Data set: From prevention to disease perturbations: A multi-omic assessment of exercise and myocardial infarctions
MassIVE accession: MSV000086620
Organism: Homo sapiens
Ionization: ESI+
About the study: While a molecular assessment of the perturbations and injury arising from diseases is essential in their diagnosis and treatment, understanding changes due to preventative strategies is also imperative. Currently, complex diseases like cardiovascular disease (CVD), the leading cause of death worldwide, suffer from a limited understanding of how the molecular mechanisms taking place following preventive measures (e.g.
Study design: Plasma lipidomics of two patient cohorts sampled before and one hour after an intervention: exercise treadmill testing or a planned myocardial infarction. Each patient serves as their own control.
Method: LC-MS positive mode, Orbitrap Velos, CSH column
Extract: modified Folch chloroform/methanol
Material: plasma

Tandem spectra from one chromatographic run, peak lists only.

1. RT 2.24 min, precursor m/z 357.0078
++++ (> 70 %) | 339.0643, 340.0421, 348.6811
+++ (30–70 %) | 297.0162, 310.9732, 312.0402, 312.9773, 338.0331, 347.6876
++ (10–30 %) | 247.1407, 269.0904, 294.0758, 295.0116, 295.9972, 298.1089, 310.1205, 314.1452, 315.1735, 324.3065, 325.1302
+ (≤ 10 %) | 104.1091, 183.9888, 225.1305, 240.9919, 254.1523, 265.1625, 267.1046, 267.9947, 283.1552, 284.1319, 299.1189, 320.0565, 321.2084, 327.3318, 329.2295, 342.1618

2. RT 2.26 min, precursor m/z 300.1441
++++ (> 70 %) | 283.1226
+++ (30–70 %) | 254.2101, 256.1088, 272.1838, 282.1710, 285.0191
++ (10–30 %) | 227.0854, 228.1355, 240.0749, 241.0755, 255.1701, 271.1540, 281.1787
+ (≤ 10 %) | 170.1013, 198.9100, 202.1161, 212.1371, 242.1178, 253.0779, 257.1852, 258.1882, 259.0073, 267.1507, 288.9723, 290.1915

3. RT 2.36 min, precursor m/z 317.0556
++++ (> 70 %) | 299.1645
+++ (30–70 %) | 201.0985, 271.0177, 289.0897, 298.2124
++ (10–30 %) | 122.1447, 256.1916, 257.1306, 285.1902, 288.0586, 301.2007
+ (≤ 10 %) | 139.0439, 188.1950, 189.0456, 199.1793, 203.1664, 215.2118, 217.2263, 225.1524, 228.2086, 229.1169, 233.2484, 243.1555, 255.1393, 258.1918, 259.0730, 263.8109, 266.1963, 272.3195, 274.3260, 281.1382, 282.1694, 284.1430, 287.2501, 300.2185, 302.0719

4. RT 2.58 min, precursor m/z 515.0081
++++ (> 70 %) | 186.9953
+++ (30–70 %) | 104.9920, 268.9984

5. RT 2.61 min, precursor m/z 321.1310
++++ (> 70 %) | 277.0427
+++ (30–70 %) | 238.9732, 303.1720
++ (10–30 %) | 187.0355, 233.0200, 261.2678, 275.0683
+ (≤ 10 %) | 123.0894, 127.0819, 133.0929, 136.1265, 147.0930, 155.0212, 156.9119, 164.0006, 186.0565, 191.0264, 193.0396, 195.1456, 210.9677, 219.2263, 225.0410, 237.2522, 243.1293, 244.1102, 247.1037, 250.3029, 253.0242, 257.0987, 260.2998, 263.0718, 284.3454, 285.2409, 288.3328, 289.2359, 302.2024

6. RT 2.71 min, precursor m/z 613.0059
++++ (> 70 %) | 581.2384
+++ (30–70 %) | 128.9533, 297.1235
++ (10–30 %) | 295.1081, 299.1364, 327.1336, 490.1913, 522.2277, 537.2472, 552.8079
+ (≤ 10 %) | 116.9032, 203.9583, 221.7753, 253.0956, 375.9297, 388.7992, 448.8412, 476.1798, 543.9185, 563.2245, 598.2440, 603.6899

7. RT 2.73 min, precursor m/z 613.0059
++++ (> 70 %) | 581.2303
++ (10–30 %) | 327.1440, 552.8974, 569.0264, 595.3345
+ (≤ 10 %) | 295.1086, 299.2508, 314.7667, 325.1894, 351.0120, 356.1129, 357.2198, 358.0819, 397.1614, 449.0652, 455.2469, 463.1277, 467.2940, 483.1808, 490.2828, 500.8316, 511.4130, 521.4399, 530.9670, 535.0359, 536.8143, 551.2219, 554.9097, 568.1965, 569.6742, 571.2391, 580.0474, 585.3517, 596.2916, 597.0795, 604.4411

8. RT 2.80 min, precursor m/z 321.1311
++++ (> 70 %) | 277.1590, 303.2079
+++ (30–70 %) | 195.1248
++ (10–30 %) | 136.0986, 187.0958, 233.0477, 238.9714, 261.3260, 263.0538, 275.2065, 302.2736
+ (≤ 10 %) | 88.9522, 135.1123, 149.0413, 150.1670, 163.2018, 169.1161, 181.1237, 193.1770, 197.1158, 215.2531, 225.1887, 235.9854, 245.0426, 247.2255, 259.3176, 265.1302, 272.3244, 274.2153, 279.0872, 279.7574, 284.3116, 285.2686, 289.2685, 293.0793, 304.2697

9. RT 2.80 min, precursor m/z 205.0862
++++ (> 70 %) | 205.0874
+++ (30–70 %) | 164.9201
++ (10–30 %) | 188.0701
+ (≤ 10 %) | 149.0604, 160.9497, 163.0748, 163.1115, 177.0913, 178.9598, 184.1347, 187.0744, 187.1115

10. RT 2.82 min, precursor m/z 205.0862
++++ (> 70 %) | 149.0523
+++ (30–70 %) | 188.1761
++ (10–30 %) | 161.2060, 187.1632
+ (≤ 10 %) | 99.0696, 114.8945, 117.0419, 135.1196, 145.0404, 147.0542, 163.0392, 164.0749, 169.1140, 175.1143, 177.1917

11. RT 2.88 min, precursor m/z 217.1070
++++ (> 70 %) | 155.0385, 173.0849, 199.0845
++ (10–30 %) | 129.0260
+ (≤ 10 %) | 89.0051, 111.0664, 158.0815, 159.0534, 176.1686, 185.2223, 199.9588

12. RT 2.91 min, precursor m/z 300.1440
++++ (> 70 %) | 283.1374
++ (10–30 %) | 282.1477
+ (≤ 10 %) | 88.0816, 156.9480, 167.9669, 186.0948, 201.1090, 203.0815, 209.9659, 211.1874, 214.2693, 232.1339, 240.1582, 241.1781, 247.2394, 253.2187, 255.1514, 257.2038, 265.1406, 268.1424, 271.1822, 272.1620, 281.2510

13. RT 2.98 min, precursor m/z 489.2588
++++ (> 70 %) | 471.3384
+++ (30–70 %) | 327.2020, 431.2716, 472.1423
++ (10–30 %) | 191.1577, 377.1802, 387.3029, 398.2709, 404.0648, 415.2296, 428.0460, 429.0798, 430.2282, 435.4421, 443.2225, 444.8578, 453.3579, 457.2565, 474.5708
+ (≤ 10 %) | 265.0029, 266.9009, 279.2521, 285.0191, 297.2534, 302.7378, 328.2063, 354.3108, 355.3320, 373.1937, 399.0026, 401.0043, 408.0400, 413.3169, 424.7068, 437.1134, 462.4194

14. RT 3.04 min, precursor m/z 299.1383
++++ (> 70 %) | 271.1897, 281.2632
+++ (30–70 %) | 199.0369, 267.1861
++ (10–30 %) | 185.0050, 211.1170, 216.9442, 239.2534, 243.1225, 263.1402, 280.1765, 282.1208, 284.2473
+ (≤ 10 %) | 99.1074, 101.1177, 105.0366, 147.0952, 148.9361, 155.1868, 159.1022, 169.1855, 174.1349, 175.1098, 176.1336, 181.2321, 187.2403, 193.0489, 195.1161, 201.0902, 225.0524, 241.1393, 251.2397, 253.2664, 256.1992, 257.9356, 276.0254

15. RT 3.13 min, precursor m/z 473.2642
++++ (> 70 %) | 415.2315, 455.4005
+++ (30–70 %) | 413.0684, 429.0953, 437.3609, 454.4064
++ (10–30 %) | 181.0264, 191.0923, 284.1599, 306.9657, 325.1556, 353.3820, 355.2172, 357.2448, 371.1364, 374.9303, 385.3527, 387.1465, 388.0706, 391.0415, 397.1710, 427.1782, 430.1756, 435.3629, 443.0364, 447.0781, 456.4705
+ (≤ 10 %) | 157.1360, 184.0965, 296.9979, 299.0896, 327.1193, 373.0763, 416.0648, 441.2653, 459.1078

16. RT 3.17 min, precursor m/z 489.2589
++++ (> 70 %) | 415.3188
+++ (30–70 %) | 416.2791, 429.0665, 470.7817, 471.4262
++ (10–30 %) | 328.3919, 404.2544, 430.4007, 445.4326, 447.3814, 453.2554, 472.3306, 480.1230
+ (≤ 10 %) | 119.1217, 197.0754, 327.3475, 353.3911, 369.2971, 375.4525, 390.9019, 401.3694, 402.4094, 405.0753, 412.4380, 426.0346, 427.7502, 431.2065, 442.5428, 451.1126, 453.9538, 456.4580, 457.2349, 462.5540, 463.6813, 473.2123, 481.1939

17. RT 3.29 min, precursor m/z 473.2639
++++ (> 70 %) | 415.1549
+++ (30–70 %) | 391.1286, 413.1765, 417.0984
++ (10–30 %) | 175.0873, 311.3688, 344.3688, 383.4413, 386.8560, 411.4854, 431.1765, 454.4433, 455.1685, 464.0468
+ (≤ 10 %) | 123.0086, 130.9060, 191.0162, 240.8924, 281.0641, 296.1148, 328.8617, 345.8412, 353.9918, 355.2791, 381.2709, 405.4815, 409.8374, 427.3791, 430.3105, 432.3662, 444.3686, 456.3507

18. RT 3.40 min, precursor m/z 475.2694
++++ (> 70 %) | 415.1387, 416.2460
+++ (30–70 %) | 457.3194
++ (10–30 %) | 351.3551, 417.2044
+ (≤ 10 %) | 119.0427, 146.9624, 186.0042, 231.1421, 233.0372, 278.9060, 281.2366, 295.0916, 303.1553, 311.2854, 320.9904, 323.1543, 325.1176, 339.1786, 341.1505, 345.2463, 355.0650, 379.4242, 385.2718, 392.8985, 398.9493, 429.0664, 433.1789, 437.8664, 438.7820, 443.3058, 447.8381, 449.0811, 451.1216, 452.3959, 456.3839

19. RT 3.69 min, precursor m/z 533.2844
++++ (> 70 %) | 473.0914
+++ (30–70 %) | 469.1880, 501.2376
++ (10–30 %) | 399.0084, 515.4133
+ (≤ 10 %) | 119.1324, 190.8576, 193.1238, 237.0701, 257.1284, 262.9834, 303.2694, 309.1803, 321.1557, 339.0291, 345.2614, 357.2081, 399.9677, 415.0941, 435.1799, 437.1638, 443.1434, 457.2132, 470.2711, 474.0542, 475.1707, 485.0542, 487.2903, 489.2644, 491.1099, 497.1404, 502.3315, 506.6694, 514.4290, 516.3627, 524.5605

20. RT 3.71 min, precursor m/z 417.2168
++++ (> 70 %) | 119.0395
+++ (30–70 %) | 120.0520
++ (10–30 %) | 295.1519, 296.0665
+ (≤ 10 %) | 91.0511, 92.0515, 109.0838, 117.0908, 121.0243, 127.0202, 127.9948, 133.0349, 134.0207, 145.0232, 151.0732, 152.0947, 247.1191, 248.1169, 260.0468, 277.0802, 278.0570, 279.1709, 280.1391, 398.2085

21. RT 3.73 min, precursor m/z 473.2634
++++ (> 70 %) | 415.1462
++ (10–30 %) | 280.9266, 353.8806, 455.4896
+ (≤ 10 %) | 275.2512, 311.1319, 368.2107, 397.2991, 443.1799

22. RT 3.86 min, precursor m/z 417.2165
++++ (> 70 %) | 119.0664
+++ (30–70 %) | 120.0690
++ (10–30 %) | 296.0853
+ (≤ 10 %) | 91.0930, 92.1035, 102.9607, 117.1462, 127.0081, 127.9817, 133.0314, 134.0108, 145.0518, 151.1220, 247.2840, 248.0967, 252.2985, 259.1387, 260.0995, 277.0498, 278.1211, 279.2225, 280.1492, 295.1183, 398.2701

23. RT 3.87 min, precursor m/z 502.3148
++++ (> 70 %) | 415.1595
++ (10–30 %) | 485.4503
+ (≤ 10 %) | 119.1148, 127.0718, 151.1578, 280.2215, 281.0994, 295.0185, 315.2535, 329.7010, 359.2055, 375.2957, 377.3518, 400.0026, 412.3271, 414.5056, 415.9225, 416.8549, 422.4544, 441.9662, 444.2513, 452.7942, 467.2851, 470.1707, 484.2802, 493.5775

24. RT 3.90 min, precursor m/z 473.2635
++++ (> 70 %) | 415.1626
++ (10–30 %) | 397.3879, 431.1340
+ (≤ 10 %) | 143.0971, 247.1499, 266.1966, 301.2703, 337.1204, 375.2150, 428.8080, 437.3168, 455.3694

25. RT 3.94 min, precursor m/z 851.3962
++++ (> 70 %) | 437.1927
++ (10–30 %) | 437.2649
+ (≤ 10 %) | 107.9145, 151.1777, 178.0234, 199.8044, 223.9453, 314.8167, 433.6705, 475.4698, 548.0814, 551.0429, 653.7118, 657.6550, 709.6111, 714.5974, 790.3171

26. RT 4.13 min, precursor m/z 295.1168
++++ (> 70 %) | 133.0438, 277.0962
++ (10–30 %) | 97.0193, 127.0263, 145.0114, 151.0497
+ (≤ 10 %) | 99.0136, 109.0771, 229.0834, 235.1100, 247.1304, 259.2336

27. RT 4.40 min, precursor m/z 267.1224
++++ (> 70 %) | 249.1346
+++ (30–70 %) | 101.0256, 107.0904
++ (10–30 %) | 71.0591, 83.0067, 149.1180, 159.0938, 169.1042, 177.0929, 181.1994, 211.1035, 248.2044
+ (≤ 10 %) | 121.1374, 123.1603, 133.1212, 135.0494, 143.1877, 153.1623, 161.0700, 176.0163, 179.1982, 183.1727, 189.1543, 192.1698, 195.1767, 200.1116, 201.1634, 207.0612, 209.0034, 209.7585, 222.9745, 224.9921, 231.1991, 237.1198, 239.2546, 250.2603

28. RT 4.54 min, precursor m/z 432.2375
++++ (> 70 %) | 415.2843
++ (10–30 %) | 320.8407, 387.3034, 396.1322, 414.4658
+ (≤ 10 %) | 169.1048, 203.1481, 225.0198, 238.2513, 254.0779, 260.1308, 281.2030, 288.1036, 301.1800, 304.2052, 321.9267, 323.0275, 327.9115, 329.2422, 332.0836, 344.3091, 346.8083, 355.2375, 355.9120, 359.2766, 367.1824, 371.9164, 372.7660, 373.9792, 378.3589, 386.1537, 390.9596, 391.9683, 397.0431, 411.3517, 416.1153

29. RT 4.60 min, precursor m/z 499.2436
++++ (> 70 %) | 439.0238, 481.2741
+++ (30–70 %) | 441.1355, 482.2560
++ (10–30 %) | 249.0894, 298.1078, 363.9119, 365.1311, 371.2977, 377.4182, 399.0592, 411.1408, 415.0920, 416.6503, 455.1530, 457.2688, 458.8745, 463.2631
+ (≤ 10 %) | 211.0660, 221.2600, 281.0390, 312.9815, 327.0256, 343.2408, 344.0333, 351.1992, 355.3067, 369.1308, 389.2313, 393.0806, 396.3210, 401.1701, 425.8977, 427.1927, 453.5501, 482.8819

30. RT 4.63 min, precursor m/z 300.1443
++++ (> 70 %) | 282.2104
+++ (30–70 %) | 195.2456, 244.1307
++ (10–30 %) | 108.0884, 198.0374, 199.0813, 240.1434, 242.3008, 243.1265, 254.2501, 268.3199, 272.2247, 281.2798, 283.2683
+ (≤ 10 %) | 88.0685, 102.0026, 106.0072, 123.0983, 140.0358, 143.0392, 147.1601, 147.9997, 159.0103, 160.0325, 168.1778, 200.1068, 201.8509, 203.9395, 210.2404, 240.9819, 246.2704, 253.3129, 257.2442, 258.2549, 259.1185, 270.2710
